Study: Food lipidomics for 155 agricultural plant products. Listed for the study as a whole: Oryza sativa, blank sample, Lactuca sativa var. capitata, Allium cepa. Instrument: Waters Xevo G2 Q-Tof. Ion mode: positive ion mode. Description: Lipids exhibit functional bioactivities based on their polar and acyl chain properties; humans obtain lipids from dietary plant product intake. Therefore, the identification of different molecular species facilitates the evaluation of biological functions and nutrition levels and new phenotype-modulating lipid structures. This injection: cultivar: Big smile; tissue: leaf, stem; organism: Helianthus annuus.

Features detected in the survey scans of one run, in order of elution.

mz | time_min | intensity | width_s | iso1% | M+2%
580.395 | 2.36 | 8.4e2 | 5 | - | -
619.419 | 2.36 | 7.4e2 | 6 | - | -
702.472 | 2.36 | 4.9e2 | 7 | - | -
581.397 | 2.37 | 1.1e3 | 2 | - | -
524.376 | 2.37 | 9.1e2 | 7 | - | -
811.527 | 2.37 | 3.7e2 | 5 | - | -
986.605 | 2.38 | 1.2e3 | 4 | 57 | -
827.537 | 2.38 | 1.1e3 | 5 | - | -
391.280 | 2.38 | 4.2e2 | 3 | - | -
541.383 | 2.38 | 3.9e2 | 5 | - | -
181.127 | 2.39 | 9.0e2 | 2 | 19 | -
691.509 | 2.39 | 4.2e2 | 5 | - | -
525.370 | 2.40 | 8.9e2 | 6 | - | -
810.524 | 2.40 | 8.2e2 | 8 | - | -
722.460 | 2.40 | 7.7e2 | 5 | - | -
771.464 | 2.40 | 6.7e2 | 6 | - | -
784.475 | 2.42 | 1.6e3 | 4 | 42 | -
772.518 | 2.42 | 7.4e2 | 8 | - | -
617.394 | 2.42 | 5.0e2 | 4 | - | -
144.986 | 2.42 | 4.4e2 | 9 | - | -
840.557 | 2.42 | 3.4e2 | 5 | - | -
171.148 | 2.42 | 3.3e2 | 5 | - | -
354.337 | 2.44 | 1.2e3 | 6 | - | -
854.507 | 2.44 | 5.1e2 | 5 | - | -
870.510 | 2.44 | 4.7e2 | 5 | 53 | -
354.342 | 2.45 | 1.0e3 | 4 | 34 | -
773.535 | 2.46 | 5.9e2 | 7 | - | -
283.200 | 2.46 | 4.2e2 | 5 | - | -
680.498 | 2.46 | 4.2e2 | 7 | - | -
327.289 | 2.46 | 3.6e2 | 4 | - | -
786.482 | 2.46 | 3.4e2 | 6 | - | -
790.527 | 2.47 | 9.2e2 | 5 | - | -
866.524 | 2.47 | 5.9e2 | 7 | - | -
495.341 | 2.47 | 4.0e2 | 8 | - | -
790.510 | 2.48 | 9.2e2 | 9 | - | -
331.283 | 2.48 | 8.0e2 | 5 | - | -
696.495 | 2.48 | 4.3e2 | 6 | - | -
681.486 | 2.48 | 3.3e2 | 8 | - | -
748.473 | 2.50 | 1.1e3 | 4 | - | -
547.395 | 2.50 | 6.1e2 | 7 | - | -
654.431 | 2.51 | 4.6e2 | 6 | - | -
728.486 | 2.53 | 8.5e2 | 7 | - | -
678.481 | 2.53 | 5.2e2 | 5 | - | -
757.556 | 2.53 | 5.1e2 | 8 | - | -
820.513 | 2.53 | 3.5e2 | 11 | - | -
147.046 | 2.54 | 1.2e3 | 5 | - | -
489.366 | 2.54 | 5.2e2 | 7 | - | -
167.109 | 2.56 | 1.2e3 | 5 | 18 | -
496.361 | 2.56 | 1.1e3 | 4 | - | -
582.404 | 2.56 | 9.6e2 | 5 | - | -
491.348 | 2.56 | 8.8e2 | 7 | - | -
542.397 | 2.56 | 8.0e2 | 4 | - | -
271.276 | 2.56 | 7.8e2 | 8 | - | -
659.478 | 2.56 | 4.7e2 | 8 | - | -
856.529 | 2.56 | 3.7e2 | 10 | - | -
660.464 | 2.56 | 3.7e2 | 8 | - | -
540.391 | 2.58 | 1.4e3 | 3 | - | -
567.412 | 2.58 | 1.4e3 | 9 | - | -
712.469 | 2.58 | 5.5e2 | 7 | - | -
636.419 | 2.58 | 4.9e2 | 5 | - | -
415.298 | 2.59 | 1.1e3 | 6 | - | -
830.539 | 2.59 | 1.1e3 | 9 | - | -
581.401 | 2.59 | 1.0e3 | 5 | - | -
188.959 | 2.59 | 6.3e2 | 10 | - | -
190.964 | 2.59 | 4.8e2 | 9 | - | -
628.469 | 2.59 | 4.3e2 | 7 | - | -
627.450 | 2.61 | 7.8e2 | 6 | - | -
842.562 | 2.61 | 6.8e2 | 15 | - | -
619.434 | 2.61 | 6.5e2 | 5 | - | -
789.499 | 2.61 | 6.4e2 | 10 | - | -
771.495 | 2.61 | 3.7e2 | 8 | - | -
829.501 | 2.62 | 1.4e3 | 8 | - | -
273.258 | 2.62 | 1.2e3 | 6 | - | -
111.118 | 2.62 | 1.1e3 | 4 | - | -
813.552 | 2.62 | 4.4e2 | 4 | - | -
607.296 | 2.64 | 4.9e2 | 9 | - | -
805.491 | 2.67 | 6.2e2 | 5 | - | -
714.502 | 2.67 | 5.4e2 | 22 | - | -
171.154 | 2.67 | 3.3e2 | 10 | - | -
586.416 | 2.68 | 9.8e2 | 9 | - | -
611.468 | 2.68 | 8.3e2 | 7 | - | -
599.413 | 2.70 | 1.0e3 | 10 | - | -
822.520 | 2.70 | 9.6e2 | 15 | - | -
645.416 | 2.70 | 8.1e2 | 17 | - | -
690.503 | 2.70 | 7.7e2 | 30 | - | -
328.318 | 2.70 | 5.0e2 | 11 | - | -
445.383 | 2.70 | 4.1e2 | 7 | - | -
301.217 | 2.70 | 3.3e2 | 11 | - | -
968.592 | 2.74 | 1.4e3 | 8 | - | -
773.521 | 2.74 | 1.3e3 | 9 | - | -
822.537 | 2.77 | 1.5e3 | 5 | - | -
832.528 | 2.77 | 1.4e3 | 6 | - | -
478.348 | 2.77 | 8.3e2 | 11 | - | -
149.932 | 2.77 | 6.0e2 | 13 | - | -
799.483 | 2.77 | 3.5e2 | 14 | - | -
479.366 | 2.77 | 3.4e2 | 10 | - | -
804.508 | 2.78 | 1.2e3 | 6 | - | -
537.380 | 2.78 | 7.7e2 | 7 | - | -
800.511 | 2.78 | 4.3e2 | 7 | - | -
761.464 | 2.80 | 8.7e2 | 8 | - | -
793.524 | 2.80 | 6.9e2 | 5 | - | -
509.366 | 2.81 | 6.5e2 | 5 | - | -
433.334 | 2.81 | 6.2e2 | 4 | - | -
812.511 | 2.81 | 6.0e2 | 8 | - | -
755.537 | 2.81 | 4.1e2 | 7 | - | -
312.241 | 2.82 | 6.3e2 | 2 | - | -
175.150 | 2.84 | 8.0e2 | 4 | - | -
857.746 | 2.84 | 5.9e2 | 3 | - | -
118.085 | 2.84 | 5.0e2 | 10 | - | -
601.337 | 2.85 | 7.5e2 | 6 | - | -
567.420 | 2.87 | 1.6e3 | 7 | - | -
412.776 | 2.88 | 1.1e3 | 8 | 27 | -
714.506 | 2.88 | 7.2e2 | 3 | - | -
433.303 | 2.88 | 3.7e2 | 7 | - | -
442.299 | 2.90 | 1.1e3 | 9 | - | -
989.633 | 2.90 | 3.9e2 | 6 | - | -
866.570 | 2.92 | 6.6e2 | 6 | - | -
755.536 | 2.92 | 6.3e2 | 9 | - | -
554.431 | 2.92 | 5.9e2 | 7 | - | -
566.380 | 2.92 | 5.3e2 | 10 | - | -
797.544 | 2.94 | 1.6e3 | 9 | 39 | -
791.510 | 2.94 | 1.5e3 | 9 | - | -
465.356 | 2.94 | 1.4e3 | 7 | - | -
756.509 | 2.94 | 9.1e2 | 8 | - | -
565.388 | 2.94 | 4.6e2 | 9 | - | -
778.525 | 2.94 | 3.6e2 | 16 | - | -
804.492 | 2.98 | 1.1e3 | 7 | - | -
777.506 | 2.98 | 5.5e2 | 8 | - | -
699.526 | 2.98 | 3.9e2 | 9 | - | -
827.467 | 2.98 | 3.6e2 | 7 | - | -
437.336 | 3.01 | 4.3e2 | 12 | - | -
573.496 | 3.02 | 4.8e2 | 8 | - | -
795.502 | 3.03 | 8.0e2 | 10 | - | -
283.266 | 3.05 | 1.1e3 | 6 | - | -
184.074 | 3.05 | 1.1e3 | 15 | - | -
948.615 | 3.07 | 9.8e2 | 5 | - | -
681.505 | 3.07 | 3.4e2 | 10 | - | -
199.099 | 3.10 | 1.2e3 | 10 | - | -
181.086 | 3.10 | 1.0e3 | 12 | - | -
449.336 | 3.10 | 9.9e2 | 10 | - | -
261.153 | 3.10 | 7.8e2 | 9 | - | -
771.470 | 3.10 | 7.7e2 | 12 | - | -
188.959 | 3.10 | 7.3e2 | 17 | - | -
814.527 | 3.14 | 1.5e3 | 8 | - | -
713.504 | 3.14 | 7.4e2 | 16 | - | -
824.574 | 3.14 | 3.7e2 | 15 | - | -
755.518 | 3.18 | 1.5e3 | 7 | - | -
807.527 | 3.18 | 1.2e3 | 11 | - | -
479.375 | 3.18 | 9.6e2 | 11 | - | -
757.526 | 3.18 | 8.1e2 | 11 | - | -
792.541 | 3.18 | 7.0e2 | 16 | - | -
333.260 | 3.18 | 6.3e2 | 10 | - | -
691.490 | 3.18 | 4.2e2 | 17 | - | -
594.452 | 3.18 | 4.0e2 | 9 | - | -
812.023 | 3.20 | 1.2e3 | 4 | 142 | -
322.264 | 3.20 | 1.1e3 | 4 | - | -
814.568 | 3.20 | 1.0e3 | 16 | - | -
822.564 | 3.20 | 5.9e2 | 4 | - | -
782.552 | 3.20 | 5.6e2 | 8 | - | -
443.311 | 3.20 | 5.4e2 | 7 | - | -
716.526 | 3.20 | 3.3e2 | 11 | - | -
829.526 | 3.22 | 1.4e3 | 4 | - | -
468.367 | 3.22 | 9.9e2 | 7 | - | -
147.933 | 3.22 | 8.4e2 | 35 | - | -
142.027 | 3.22 | 6.3e2 | 6 | - | -
773.566 | 3.22 | 6.2e2 | 13 | - | -
791.540 | 3.24 | 1.5e3 | 8 | - | -
779.522 | 3.24 | 1.4e3 | 13 | 46 | -
331.272 | 3.24 | 8.7e2 | 6 | - | -
818.512 | 3.24 | 5.2e2 | 6 | - | -
853.604 | 3.26 | 1.4e3 | 5 | - | -
167.036 | 3.26 | 7.9e2 | 12 | - | -
829.574 | 3.29 | 1.5e3 | 3 | - | -
714.510 | 3.29 | 1.3e3 | 14 | 44 | -
840.546 | 3.29 | 1.2e3 | 5 | - | -
727.468 | 3.29 | 3.2e2 | 7 | - | -
794.535 | 3.30 | 8.7e2 | 13 | - | -
712.481 | 3.30 | 5.8e2 | 12 | - | -
813.578 | 3.30 | 5.4e2 | 19 | - | -
752.486 | 3.30 | 3.5e2 | 7 | - | -
817.569 | 3.30 | 3.3e2 | 15 | - | -
750.502 | 3.32 | 1.5e3 | 9 | - | -
767.489 | 3.32 | 1.3e3 | 4 | - | -
852.620 | 3.32 | 1.0e3 | 13 | - | -
848.526 | 3.32 | 6.3e2 | 7 | - | -
713.537 | 3.33 | 1.6e3 | 12 | 45 | -
816.577 | 3.33 | 9.7e2 | 9 | - | -
695.531 | 3.33 | 7.2e2 | 7 | 47 | -
149.934 | 3.33 | 5.8e2 | 9 | - | -
715.523 | 3.33 | 4.1e2 | 25 | - | -
1117.681 | 3.35 | 1.3e3 | 5 | - | -
798.570 | 3.35 | 1.2e3 | 22 | 81 | 54
493.393 | 3.35 | 8.7e2 | 8 | - | -
339.275 | 3.35 | 8.3e2 | 11 | - | -
695.516 | 3.35 | 7.9e2 | 9 | 43 | -
463.377 | 3.35 | 6.5e2 | 7 | - | -
611.466 | 3.35 | 6.1e2 | 4 | - | -
538.401 | 3.35 | 5.6e2 | 7 | - | -
778.547 | 3.35 | 4.7e2 | 9 | - | -
774.494 | 3.35 | 4.3e2 | 5 | - | -
